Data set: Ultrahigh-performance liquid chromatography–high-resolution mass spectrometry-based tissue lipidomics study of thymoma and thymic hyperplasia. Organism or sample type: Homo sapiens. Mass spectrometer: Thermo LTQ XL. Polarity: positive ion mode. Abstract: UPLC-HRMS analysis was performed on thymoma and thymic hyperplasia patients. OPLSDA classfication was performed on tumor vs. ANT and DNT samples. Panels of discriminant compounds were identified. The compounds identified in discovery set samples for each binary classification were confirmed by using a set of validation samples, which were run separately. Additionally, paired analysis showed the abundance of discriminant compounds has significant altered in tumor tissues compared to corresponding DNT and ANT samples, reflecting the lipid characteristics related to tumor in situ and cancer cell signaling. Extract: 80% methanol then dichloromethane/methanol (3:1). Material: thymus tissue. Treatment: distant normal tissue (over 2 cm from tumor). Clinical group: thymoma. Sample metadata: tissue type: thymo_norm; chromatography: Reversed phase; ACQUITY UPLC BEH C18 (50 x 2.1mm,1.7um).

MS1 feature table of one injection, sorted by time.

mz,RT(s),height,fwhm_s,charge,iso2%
943.711,996,1.5e4,7,1,-
953.752,996,9.8e3,7,-,-
925.777,996,8.2e3,16,-,-
969.725,996,5.6e3,4,1,-
115.122,996,3.9e3,7,-,-
314.268,996,3.6e3,55,-,-
437.344,997,9.6e3,10,-,-
923.820,997,6.2e3,6,-,-
1171.399,997,5.2e3,4,-,-
1117.882,997,4.0e3,5,-,-
889.803,997,3.7e3,5,-,-
1142.364,997,2.1e4,6,1,88
922.833,997,8.4e3,8,1,-
815.649,997,5.9e3,5,-,-
773.661,997,5.0e3,6,-,-
825.692,998,2.8e4,7,1,-
799.676,998,2.0e4,6,1,-
1147.362,998,4.3e3,5,-,-
851.708,999,4.9e4,10,1,-
867.682,999,1.5e4,9,1,-
903.821,999,1.1e4,5,-,-
842.672,999,5.7e3,11,-,-
939.822,1000,6.5e3,7,-,-
196.825,1001,4.2e4,12,-,-
872.925,1001,2.3e4,7,-,-
899.025,1001,1.1e4,4,-,-
211.691,1001,1.0e4,9,-,-
162.148,1001,9.4e3,29,-,-
823.744,1002,4.8e4,5,-,-
899.847,1002,3.8e4,5,1,54
198.710,1002,2.2e4,9,-,-
965.839,1002,1.4e4,5,-,-
797.728,1002,1.3e4,7,-,-
218.195,1003,4.4e4,7,2,-
900.759,1003,4.3e4,7,-,-
873.705,1003,3.6e4,7,-,-
224.949,1003,2.3e4,6,-,-
899.877,1003,2.1e4,8,1,-
873.672,1003,2.0e4,5,1,-
218.446,1003,2.0e4,7,-,-
794.744,1003,1.8e4,11,-,-
965.817,1003,1.7e4,8,-,-
881.755,1003,1.6e4,9,1,-
846.818,1003,1.6e4,8,-,-
873.024,1003,1.6e4,4,-,-
221.411,1003,1.4e4,6,-,-
1093.882,1003,1.4e4,5,-,-
899.965,1003,1.3e4,7,-,-
846.703,1003,1.3e4,6,-,-
212.149,1003,1.2e4,8,-,-
841.667,1003,1.1e4,10,-,-
198.700,1003,1.1e4,4,-,-
196.906,1003,1.1e4,7,-,-
899.037,1003,9.0e3,5,-,-
281.326,1003,8.5e3,7,-,-
279.732,1003,7.2e3,6,-,-
196.747,1003,7.2e3,8,-,-
280.096,1003,7.1e3,12,-,-
224.824,1003,6.4e3,4,-,-
198.717,1003,6.3e3,6,-,-
283.741,1004,4.5e4,8,-,-
873.693,1004,3.5e4,7,-,-
224.699,1004,3.5e4,7,2,-
950.794,1004,2.5e4,5,1,-
198.713,1004,2.5e4,6,-,-
429.255,1004,2.0e4,8,-,-
871.765,1004,2.0e4,4,-,-
939.806,1004,1.8e4,5,1,-
899.950,1004,1.4e4,7,-,-
873.414,1004,1.3e4,7,2,-
218.320,1004,1.3e4,5,-,-
873.045,1004,1.2e4,7,-,-
916.790,1004,1.1e4,11,-,-
872.489,1004,1.1e4,4,2,-
982.875,1004,8.4e3,11,-,-
187.126,1004,8.1e3,16,-,-
851.779,1004,7.5e3,8,-,-
198.722,1004,5.6e3,6,-,-
898.834,1005,7.6e4,8,1,72
872.715,1005,7.5e4,7,1,18
893.696,1005,6.7e4,9,1,13
898.731,1005,6.3e4,11,1,22
919.710,1005,6.1e4,8,1,21
955.849,1005,2.5e4,7,1,-
872.617,1005,2.5e4,5,3,-
198.708,1005,2.4e4,5,-,-
913.794,1005,1.9e4,7,-,-
794.829,1005,1.8e4,10,-,-
942.810,1005,1.5e4,8,1,-
910.782,1005,1.4e4,18,1,-
900.706,1005,1.4e4,5,-,-
196.744,1005,9.4e3,13,-,-
524.463,1005,7.1e3,7,-,-
432.236,1005,6.2e3,19,-,-
575.463,1005,5.9e3,4,-,-
899.747,1006,7.3e4,6,-,-
103.092,1006,6.3e4,10,-,-
873.824,1006,6.1e4,8,-,-
874.809,1006,4.0e4,9,1,-
855.743,1006,1.5e4,10,1,-
901.757,1006,1.4e4,8,-,-
926.770,1006,1.4e4,4,-,-
873.952,1006,1.0e4,6,-,-
883.759,1006,8.5e3,11,-,-
133.105,1006,7.5e3,5,-,-
168.122,1007,6.7e3,11,-,-
976.829,1007,2.2e4,11,-,-
110.059,1007,8.5e3,11,-,-
172.096,1007,6.4e3,10,-,-
218.138,1007,6.4e3,10,-,-
180.101,1007,5.7e3,6,-,-
304.299,1007,5.0e3,6,-,-
660.638,1007,4.3e3,10,-,-
898.856,1008,1.0e4,4,-,-
522.595,1008,6.6e3,5,-,-
799.677,1008,5.6e3,7,-,-
203.052,1008,5.4e3,8,-,-
126.054,1008,5.3e3,10,-,-
815.698,1008,4.9e3,7,-,-
531.350,1008,4.0e3,6,-,-
302.305,1009,6.3e3,9,-,-
186.148,1009,4.3e3,7,-,-
166.086,1009,4.2e3,8,-,-
544.455,1009,4.2e3,9,-,-
105.648,1010,3.8e4,7,3,-
105.759,1010,2.2e4,5,-,-
863.768,1010,6.1e3,6,-,-
516.423,1010,6.1e3,8,-,-
734.735,1010,6.0e3,7,-,-
881.699,1010,5.4e3,6,1,-
787.678,1010,4.5e3,8,-,-
416.371,1010,4.5e3,7,-,-
117.101,1010,4.0e3,8,-,-
359.370,1010,3.6e3,8,-,-
436.340,1011,2.6e4,12,1,-
955.768,1011,1.2e4,8,1,-
430.407,1011,1.1e4,9,-,-
114.065,1011,9.0e3,12,-,-
812.759,1011,8.4e3,8,-,-
282.278,1011,7.7e3,8,-,-
708.509,1011,5.3e3,8,-,-
464.371,1011,5.2e3,8,-,-
120.065,1011,4.2e3,7,-,-
112.050,1011,3.9e3,8,-,-
981.871,1011,3.8e3,4,-,-
758.219,1011,3.7e3,9,-,-
488.392,1011,3.5e3,6,-,-
912.798,1012,5.8e4,7,1,-
102.869,1012,5.4e4,11,-,-
929.752,1012,2.7e4,9,1,21
865.722,1012,1.7e4,7,1,16
940.828,1012,1.7e4,9,1,-
105.871,1012,1.7e4,6,-,-
839.707,1012,1.4e4,8,1,-
888.821,1012,1.2e4,6,-,-
891.737,1012,1.1e4,7,1,-
945.726,1012,1.0e4,8,1,-
955.836,1012,8.1e3,7,-,-
172.133,1012,6.6e3,9,-,-
171.185,1012,5.7e3,7,-,-
112.075,1012,5.6e3,10,-,-
250.972,1012,4.9e3,8,-,-
1004.860,1012,4.3e3,5,-,-
352.247,1012,4.2e3,6,-,-
324.216,1013,4.4e4,9,1,-
158.964,1013,1.5e4,8,-,-
813.692,1013,1.1e4,8,1,-
141.113,1013,5.4e3,9,-,-
834.727,1013,3.9e3,5,-,-
825.772,1014,2.3e4,5,1,-
100.202,1015,6.9e4,3,-,-
228.149,1015,6.1e3,7,-,-
121.124,1016,9.8e3,9,-,-
942.844,1016,8.0e3,8,-,-
121.124,1016,7.3e3,7,-,-
103.205,1017,7.9e4,4,-,-
938.814,1017,8.8e3,7,-,-
848.727,1018,3.5e4,10,-,-
852.789,1018,2.5e4,12,-,-
848.691,1018,1.4e4,5,-,-
901.848,1019,7.9e4,7,1,-
198.707,1019,3.3e4,9,-,-
221.915,1019,2.1e4,6,-,-
875.646,1019,2.0e4,5,-,-
198.712,1019,1.6e4,11,-,-
222.043,1019,1.4e4,4,-,-
848.648,1019,1.1e4,5,-,-
222.038,1019,9.8e3,6,-,-
880.741,1020,8.1e4,11,-,-
875.911,1020,4.1e4,5,-,-
225.203,1020,3.9e4,7,2,-
875.675,1020,3.7e4,9,-,-
198.702,1020,3.2e4,4,-,-
901.698,1020,2.7e4,9,-,-
874.415,1020,2.3e4,5,2,-
901.665,1020,2.3e4,8,-,-
952.808,1020,2.1e4,8,-,-
903.784,1020,1.6e4,6,-,-
218.824,1020,1.6e4,6,-,-
875.083,1020,1.6e4,5,-,-
